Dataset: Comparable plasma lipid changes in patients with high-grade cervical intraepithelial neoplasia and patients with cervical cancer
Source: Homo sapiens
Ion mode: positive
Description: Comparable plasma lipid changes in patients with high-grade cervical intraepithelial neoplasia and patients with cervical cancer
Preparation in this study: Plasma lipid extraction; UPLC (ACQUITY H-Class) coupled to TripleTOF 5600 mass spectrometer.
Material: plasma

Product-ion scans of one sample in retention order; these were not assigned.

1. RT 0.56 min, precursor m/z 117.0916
• 54.9862=20
• 54.9945=20
• 59.0601=39
• 59.0666=61
• 59.0753=20
• 72.0438=39
• 74.0957=61
• 75.0988=39
• 98.9756=100
• 98.9812=61
• 100.0751=20
• 109.1349=20

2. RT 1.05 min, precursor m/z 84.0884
• 84.0489=4
• 84.0761=22
• 84.0800=100
• 84.0839=74
• 84.0877=39

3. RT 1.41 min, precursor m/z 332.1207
• 207.0275=11
• 223.0634=100
• 223.0698=47
• 281.0487=11
• 297.0745=21
• 297.0793=21
• 297.0866=18
• 315.0876=25
• 332.1228=36

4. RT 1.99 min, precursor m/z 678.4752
• 163.0800=4
• 263.1523=4
• 548.8613=4
• 556.8242=4
• 572.2562=4
• 572.7667=4
• 572.9154=4
• 574.7770=4
• 575.7462=4
• 576.2582=4
• 590.9451=4
• 678.4686=64
• 678.4760=100

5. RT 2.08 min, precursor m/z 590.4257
• 89.0563=4
• 573.4158=14
• 590.4194=72
• 590.4331=100

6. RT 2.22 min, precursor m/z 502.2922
• 125.0631=5
• 361.2704=33
• 461.1731=9
• 485.3518=9
• 502.2900=81
• 502.2964=100

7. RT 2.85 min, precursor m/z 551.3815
• 146.9815=5
• 207.0317=5
• 221.0886=5
• 264.1523=5
• 304.8322=5
• 429.0714=5
• 444.1301=5
• 491.3156=5
• 492.2995=5
• 549.6852=9
• 551.3759=100

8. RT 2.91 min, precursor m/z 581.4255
• 496.3229=20
• 496.3354=51
• 496.3449=25
• 496.3543=25
• 523.3288=10
• 581.4203=94
• 581.4271=94
• 581.4339=100

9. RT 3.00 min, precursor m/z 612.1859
• 577.4728=50
• 577.4898=63
• 595.4838=82
• 595.4976=100
• 595.5079=69
• 612.1832=69
• 612.1937=82

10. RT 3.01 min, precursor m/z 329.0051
• 98.9828=10
• 174.9888=30
• 174.9925=30
• 176.9812=10
• 176.9944=6
• 250.9927=17
• 251.0016=13
• 252.9888=20
• 252.9955=36
• 253.0023=17
• 329.0046=77
• 329.0098=100

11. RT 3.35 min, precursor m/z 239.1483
• 89.0605=9
• 133.0867=14
• 195.1222=9
• 197.0869=6
• 211.1566=3
• 220.9185=3
• 221.0866=3
• 221.1370=3
• 221.2295=3
• 222.1719=3
• 239.1447=100
• 239.1490=71

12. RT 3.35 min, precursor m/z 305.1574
• 64.9871=5
• 200.1674=10
• 222.9687=16
• 288.1399=10
• 288.2263=10
• 305.1555=63
• 305.1605=100
